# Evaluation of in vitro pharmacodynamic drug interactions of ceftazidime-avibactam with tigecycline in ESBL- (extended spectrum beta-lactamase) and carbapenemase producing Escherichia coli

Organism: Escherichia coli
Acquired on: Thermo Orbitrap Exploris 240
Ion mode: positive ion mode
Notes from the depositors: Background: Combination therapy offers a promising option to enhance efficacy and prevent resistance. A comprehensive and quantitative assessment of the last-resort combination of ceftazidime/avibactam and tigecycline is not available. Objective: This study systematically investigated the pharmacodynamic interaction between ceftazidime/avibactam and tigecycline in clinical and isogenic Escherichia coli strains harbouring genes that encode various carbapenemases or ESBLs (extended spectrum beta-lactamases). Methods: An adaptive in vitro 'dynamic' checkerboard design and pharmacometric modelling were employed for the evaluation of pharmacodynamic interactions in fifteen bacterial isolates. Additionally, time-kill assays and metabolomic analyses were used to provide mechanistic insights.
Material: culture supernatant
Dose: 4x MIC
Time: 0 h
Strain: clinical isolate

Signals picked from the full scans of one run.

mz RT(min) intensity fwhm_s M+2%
338.0500 8.05 9.7e5 11 -
340.0470 8.05 8.7e5 9 -
285.0468 8.05 8.5e5 11 -
74.0599 8.08 1.3e6 8 -
292.1290 8.10 9.7e5 10 -
182.0480 8.10 8.0e5 5 -
305.1341 8.11 6.1e6 5 -
277.0850 8.11 5.9e6 9 -
174.0872 8.11 2.9e6 5 -
146.0810 8.11 1.5e6 9 -
495.2115 8.11 9.0e5 6 -
263.1387 8.13 3.0e6 11 -
258.1083 8.13 1.8e6 6 -
535.2506 8.13 1.8e6 16 7
265.1545 8.13 1.2e6 12 -
241.1546 8.13 1.2e6 13 -
229.1182 8.13 1.0e6 10 -
316.2229 8.13 6.4e5 11 -
186.1236 8.14 7.0e6 5 -
185.0920 8.14 1.6e6 6 -
400.2076 8.14 1.4e6 7 -
227.1389 8.14 1.1e6 15 -
359.2651 8.14 1.1e6 6 -
291.1700 8.14 7.6e5 11 -
247.1110 8.14 6.2e5 11 -
130.0497 8.16 3.9e6 9 -
90.0548 8.16 1.5e6 12 -
239.1389 8.16 9.2e5 11 -
197.1284 8.16 9.2e5 11 -
447.2447 8.16 7.9e5 6 -
247.1287 8.16 7.7e5 6 -
251.1059 8.17 7.6e6 5 -
269.1607 8.17 7.2e6 6 4
174.0872 8.17 4.8e6 4 -
257.1495 8.17 4.4e6 11 -
230.1498 8.17 4.3e6 7 -
267.1008 8.17 3.2e6 6 -
267.1084 8.17 1.8e6 6 -
169.0970 8.17 1.5e6 6 -
336.1586 8.17 1.5e6 6 -
211.1440 8.17 1.4e6 12 -
205.0640 8.17 1.4e6 6 -
531.2768 8.17 1.3e6 6 -
462.1981 8.17 1.3e6 5 -
320.1814 8.17 1.3e6 6 -
199.1076 8.17 1.3e6 9 -
225.1233 8.17 1.2e6 12 -
291.1337 8.17 1.1e6 10 -
148.0603 8.17 9.9e5 10 -
213.0869 8.17 9.1e5 9 -
527.2819 8.17 8.4e5 7 -
322.1394 8.17 8.3e5 6 -
207.0797 8.17 7.7e5 6 -
223.0745 8.17 7.1e5 6 -
434.1919 8.17 7.0e5 5 -
102.0549 8.17 6.7e5 7 -
259.1651 8.17 6.7e5 11 -
127.0501 8.17 6.4e5 12 -
401.2869 8.19 1.8e6 6 -
410.2032 8.19 1.1e6 4 -
291.0973 8.19 1.0e6 3 -
171.0764 8.19 8.2e5 6 -
283.1263 8.21 1.3e6 4 -
263.0977 8.22 2.2e6 6 -
184.9796 8.22 1.9e6 4 -
299.9596 8.22 1.7e6 3 -
279.1312 8.22 1.3e6 4 -
297.1895 8.22 1.1e6 3 -
233.0870 8.22 1.0e6 3 -
242.9383 8.22 8.1e5 3 -
265.1157 8.22 8.0e5 4 -
319.1715 8.22 7.1e5 3 -
162.9977 8.24 2.9e6 4 -
682.8048 8.24 2.1e6 7 -
616.8144 8.24 1.6e6 8 -
242.0011 8.24 1.2e6 5 -
284.9099 8.24 1.2e6 9 -
818.7794 8.24 1.0e6 7 -
445.9632 8.24 8.7e5 5 -
513.9504 8.24 7.1e5 4 -
634.8752 8.27 7.1e6 7 5
556.8591 8.27 6.8e6 7 30
702.8624 8.27 5.2e6 7 5
294.9386 8.27 4.0e6 7 -
770.8496 8.27 3.1e6 7 -
760.8209 8.27 2.7e6 7 32
176.0657 8.27 2.0e6 8 -
64.0157 8.27 1.9e6 6 -
838.8369 8.27 1.8e6 7 5
296.0091 8.27 1.5e6 7 -
134.0187 8.27 8.0e5 8 -
896.7954 8.27 7.4e5 7 25
312.0404 8.27 7.0e5 7 -
210.0500 8.27 6.3e5 8 -
352.8973 8.28 7.3e6 8 -
624.8464 8.28 5.5e6 7 33
160.0343 8.28 4.2e6 9 -
692.8337 8.28 4.1e6 7 32
354.8944 8.28 2.4e6 8 -
828.8083 8.28 1.8e6 7 31
750.7922 8.28 1.4e6 7 59
684.8017 8.28 1.3e6 7 -
162.0500 8.30 1.3e6 8 -
463.0649 8.31 8.7e5 5 -
531.0520 8.31 6.3e5 6 -
327.0901 8.33 2.0e6 6 -
64.0157 8.33 1.6e6 9 -
395.0776 8.33 1.5e6 6 -
373.0956 8.33 8.8e5 6 -
305.1081 8.34 2.8e6 7 -
342.8685 8.34 2.4e6 7 -
468.8146 8.34 2.0e6 6 -
470.8116 8.34 1.9e6 6 -
344.8656 8.34 1.7e6 6 -
538.7987 8.34 1.6e6 6 -
536.8018 8.34 1.6e6 6 -
283.1262 8.34 1.1e6 7 -
404.8213 8.34 9.6e5 6 -
594.7603 8.34 8.8e5 5 -
664.7445 8.34 7.2e5 6 -
472.8085 8.34 6.7e5 6 -
206.8938 8.36 3.4e6 8 -
261.1444 8.36 3.4e6 6 -
400.8273 8.36 3.0e6 6 -
402.8242 8.36 2.7e6 6 -
208.8909 8.36 2.1e6 8 -
392.7955 8.36 2.0e6 6 -
390.7985 8.36 1.7e6 6 -
460.7828 8.36 1.5e6 6 -
528.7700 8.36 1.2e6 6 -
445.2508 8.36 1.1e6 5 -
334.8368 8.36 1.1e6 6 -
332.8397 8.36 1.1e6 6 -
458.7858 8.36 1.1e6 6 -
450.7541 8.36 1.1e6 6 -
526.7732 8.36 1.0e6 6 -
596.7572 8.36 1.0e6 6 -
518.7413 8.36 1.0e6 6 -
423.2689 8.36 9.7e5 5 -
394.7925 8.36 8.9e5 6 -
385.0487 8.36 8.7e5 6 -
586.7286 8.36 8.6e5 5 -
479.2350 8.36 8.0e5 5 -
274.8812 8.36 7.5e5 6 -
448.7570 8.36 7.2e5 6 -
462.7798 8.36 7.2e5 5 -
530.7671 8.36 6.7e5 6 -
457.2532 8.36 6.5e5 6 -
576.6997 8.36 6.4e5 6 -
520.7384 8.36 6.2e5 6 -
314.7792 8.38 1.4e6 6 -
324.8080 8.38 1.3e6 6 -
198.8620 8.38 1.1e6 7 -
430.6964 8.38 1.0e6 6 -
382.7667 8.38 1.0e6 6 -
256.8206 8.38 1.0e6 7 -
322.8109 8.38 1.0e6 6 -
196.8650 8.38 9.5e5 7 -
316.7762 8.38 9.2e5 6 -
440.7253 8.38 8.7e5 6 -
312.7821 8.38 8.2e5 6 -
452.7511 8.38 7.5e5 6 -
254.8236 8.38 7.3e5 7 -
508.7125 8.38 7.3e5 5 -
442.7223 8.38 7.2e5 6 -
326.8050 8.38 6.3e5 6 -
384.7637 8.38 6.2e5 6 -
432.6935 8.39 1.0e6 6 -
230.1498 8.44 3.7e6 12 -
242.1498 8.45 9.4e5 12 -
164.9204 8.47 1.9e6 12 -
435.2712 8.47 8.2e5 10 -
247.1083 8.47 6.4e5 5 -
263.0977 8.48 3.1e6 7 -
313.1245 8.48 1.5e6 5 -
291.0926 8.48 8.4e5 7 -
253.1181 8.48 6.3e5 5 -
381.1119 8.48 6.2e5 5 -
320.1191 8.50 9.1e5 13 -
331.0851 8.50 8.8e5 7 -
401.1769 8.50 7.7e5 7 -
261.0457 8.50 7.5e5 5 -
379.1950 8.51 1.9e6 6 -
219.0715 8.51 9.9e5 5 -
142.9384 8.51 8.1e5 19 -
86.0963 8.53 6.6e6 6 -
242.9850 8.53 9.4e5 8 -
173.1283 8.54 8.5e5 8 -
132.9870 8.54 7.5e5 9 -
276.1551 8.56 3.3e6 7 -
298.1370 8.56 2.9e6 7 -
90.0548 8.56 1.9e6 9 -
194.1021 8.56 1.2e6 6 -
305.1080 8.56 9.6e5 6 -
400.2076 8.56 8.3e5 6 -
351.1660 8.56 8.2e5 6 -
243.1337 8.57 7.8e6 10 -
221.0031 8.57 1.7e6 9 -
120.0806 8.57 1.7e6 22 -
403.1755 8.57 1.0e6 6 -
364.1976 8.57 8.8e5 6 -
287.1032 8.57 7.0e5 5 -
228.1705 8.57 6.9e5 34 -
265.1215 8.59 6.9e5 6 -
86.0963 8.61 7.5e6 50 -
289.0904 8.62 1.4e6 10 -
241.1156 8.62 1.1e6 7 -
458.3332 8.62 1.1e6 9 -
386.1919 8.62 6.8e5 8 -
70.0650 8.64 7.3e6 25 -
317.1104 8.64 1.4e6 6 -
244.1371 8.64 1.1e6 9 -
317.1816 8.64 8.1e5 7 -
436.1799 8.64 7.1e5 10 -
610.3186 8.64 6.6e5 14 -
445.2290 8.67 8.3e5 17 -
277.1179 8.67 6.7e5 5 -
308.1272 8.67 6.4e5 6 -
401.2868 8.70 5.7e6 10 -
459.2558 8.70 1.2e6 8 8
269.1503 8.70 1.1e6 11 -
559.2955 8.70 8.9e5 6 -
275.2074 8.71 2.6e6 33 -
460.3126 8.71 1.4e6 9 -
269.1701 8.71 1.4e6 14 -
296.1354 8.71 7.0e5 5 -
237.0902 8.73 5.8e6 10 4
270.1578 8.73 2.6e6 11 -
150.0581 8.75 5.2e6 18 -
110.0704 8.76 7.3e5 10 -
223.1552 8.76 6.5e5 13 -
72.0806 8.78 6.7e6 26 -
364.1613 8.78 2.0e6 10 -
220.1371 8.79 2.9e6 7 -
332.1813 8.79 2.6e6 7 -
276.1373 8.79 1.6e6 12 -
354.1633 8.79 1.1e6 6 -
346.1969 8.79 1.0e6 8 -
391.2375 8.79 8.3e5 10 -
409.1714 8.79 6.8e5 10 -
201.1232 8.81 1.8e6 8 -
268.1266 8.81 1.2e6 7 -
226.1549 8.81 9.0e5 41 -
282.1421 8.81 7.6e5 14 -
260.1603 8.82 3.5e6 7 -
366.1631 8.82 2.3e6 6 -
86.0599 8.82 1.0e6 7 -
133.0687 8.82 9.8e5 7 -
216.1341 8.84 1.0e6 9 -
431.2497 8.84 1.0e6 11 -
424.2074 8.84 8.4e5 6 -
192.0865 8.84 8.1e5 7 -
145.0970 8.84 7.9e5 9 -
70.0650 8.85 7.1e6 5 -
414.1981 8.85 5.6e6 11 -
150.0581 8.85 5.3e6 12 -
393.1801 8.85 4.0e6 10 -
269.1106 8.85 2.2e6 6 -
415.1620 8.85 2.1e6 10 -
370.2082 8.85 1.9e6 12 -
197.0895 8.85 1.4e6 9 -
285.1667 8.85 1.3e6 8 -
120.0806 8.87 1.7e6 13 -
100.0756 8.87 7.8e5 35 -
245.1375 8.87 6.7e5 9 -
182.0810 8.88 1.3e6 32 -
133.0316 8.88 1.0e6 35 -
167.0895 8.88 9.8e5 37 -
233.1494 8.88 7.8e5 32 -
227.1001 8.90 4.8e6 6 -
159.1126 8.90 2.4e6 7 -
339.1660 8.90 2.0e6 14 -
348.1763 8.90 1.9e6 11 -
317.1817 8.90 1.2e6 8 -
281.1130 8.90 1.2e6 11 -
423.2710 8.90 1.2e6 7 -
272.1603 8.90 1.1e6 8 -
410.1918 8.90 1.1e6 7 -
426.2456 8.90 1.1e6 14 -
291.0972 8.90 1.1e6 18 -
370.1581 8.90 9.2e5 12 -
394.1834 8.90 7.3e5 8 -
558.2874 8.90 7.1e5 8 -
541.3449 8.90 6.9e5 8 -
337.1480 8.92 2.5e6 7 -
289.1867 8.92 1.3e6 14 -
489.2550 8.93 3.8e6 7 -
511.2369 8.93 1.5e6 6 -
148.0602 8.93 8.8e5 10 -
489.2900 8.93 7.7e5 15 -
299.1000 8.93 7.6e5 11 -
354.1632 8.95 1.2e6 5 -
94.0619 8.95 8.0e5 11 -
332.1813 8.96 2.2e6 6 -
176.0916 8.96 2.0e6 5 -
373.2806 8.96 1.6e6 19 -
250.1444 8.96 1.0e6 10 -
465.2064 8.96 7.7e5 12 -
122.0982 8.98 4.4e6 5 -
251.1407 8.98 4.1e6 9 -
122.0739 8.98 3.4e6 7 -
559.3804 8.98 3.1e6 9 -
488.2862 8.98 3.1e6 15 -
384.1741 8.98 1.9e6 24 -
443.2244 8.98 1.7e6 11 -
651.3563 8.98 7.7e5 16 -
302.1821 8.98 7.0e5 13 -
333.3341 8.98 6.3e5 8 -
717.5216 8.98 6.2e5 9 -
381.2469 8.99 7.1e6 8 -
122.0619 8.99 4.0e6 4 -
261.0901 8.99 1.4e6 10 -
125.0886 8.99 7.6e5 11 -
424.2074 9.01 2.2e6 5 -
122.0459 9.01 2.1e6 8 -
519.2291 9.01 1.9e6 4 -
393.2492 9.01 1.1e6 16 -
341.1221 9.01 7.1e5 7 -
521.2811 9.02 5.4e6 5 -
543.2627 9.02 1.4e6 5 -
87.0439 9.02 1.1e6 13 -
622.3283 9.02 6.8e5 8 -
262.1413 9.02 6.3e5 11 -
105.0675 9.02 6.3e5 10 -
123.0779 9.04 5.7e6 12 -
575.3025 9.04 1.4e6 7 -
442.2294 9.04 1.4e6 7 -
334.1394 9.04 1.3e6 10 -
228.4184 9.04 1.2e6 9 -
360.2618 9.04 1.1e6 12 -
305.1082 9.04 7.2e5 11 -
362.1919 9.06 6.3e6 20 -
104.0731 9.06 9.2e5 5 -
164.0293 9.06 6.4e5 10 -
253.1181 9.07 6.3e6 6 -
122.0991 9.07 6.0e6 9 -
386.1919 9.07 3.1e6 7 -
122.0872 9.07 2.5e6 8 -
336.1914 9.07 2.4e6 8 -
596.3027 9.07 1.0e6 11 -
712.3609 9.07 7.0e5 7 -
308.1238 9.09 2.3e6 10 -
244.1290 9.09 2.1e6 6 -
122.0878 9.09 1.6e6 6 -
421.2553 9.09 1.5e6 7 -
193.1314 9.09 1.3e6 6 -
228.4160 9.09 1.3e6 12 -
263.1387 9.09 1.1e6 72 -
176.1028 9.09 8.9e5 11 -
539.2815 9.09 7.2e5 15 -
249.1250 9.09 6.4e5 9 -
216.1420 9.09 6.2e5 55 -
122.0852 9.10 6.1e6 10 -
124.0787 9.10 1.5e6 11 -
531.2767 9.10 1.3e6 7 -
556.2717 9.10 1.0e6 7 -
189.0868 9.10 7.6e5 16 -
70.0638 9.10 7.4e5 9 -
84.0442 9.10 7.1e5 14 -
393.1798 9.10 6.5e5 8 -
367.1587 9.10 6.4e5 23 -
414.1978 9.12 2.6e6 7 -
332.3309 9.12 1.5e6 106 -
473.2349 9.12 1.2e6 9 -
505.2320 9.12 9.6e5 18 -
122.0913 9.12 9.6e5 7 -
218.1152 9.12 9.0e5 6 -
381.1740 9.12 6.2e5 10 -
148.0774 9.13 7.4e5 23 -
301.1503 9.15 2.4e6 10 -
217.1292 9.15 1.9e6 12 -
283.1397 9.15 1.7e6 9 -
409.1714 9.15 9.9e5 9 -
306.1657 9.15 9.4e5 11 -
184.0715 9.15 9.1e5 8 -
289.1867 9.15 6.3e5 6 -
424.2075 9.16 2.5e6 5 -
359.1922 9.16 1.6e6 13 -
304.2996 9.16 1.1e6 114 -
134.0810 9.18 2.1e6 9 -
70.0650 9.19 5.8e6 14 -
332.1814 9.19 2.1e6 7 -
86.0599 9.19 1.2e6 20 -
262.1414 9.19 8.3e5 5 -
521.2811 9.21 3.9e6 5 -
368.2288 9.21 2.4e6 11 -
148.0603 9.21 7.9e5 8 -
543.2639 9.21 7.2e5 5 -
622.3284 9.21 7.1e5 4 -
237.0902 9.23 1.5e6 8 -
322.1428 9.24 3.5e6 10 -
475.2394 9.24 3.1e6 12 -
287.1034 9.24 1.2e6 16 -
122.0826 9.26 4.7e6 6 -
502.3342 9.26 4.6e6 10 -
283.1281 9.26 4.4e6 13 -
357.1766 9.26 3.6e6 14 -
589.3659 9.26 2.4e6 11 10
318.1657 9.26 1.8e6 15 -
334.1395 9.26 1.5e6 7 -
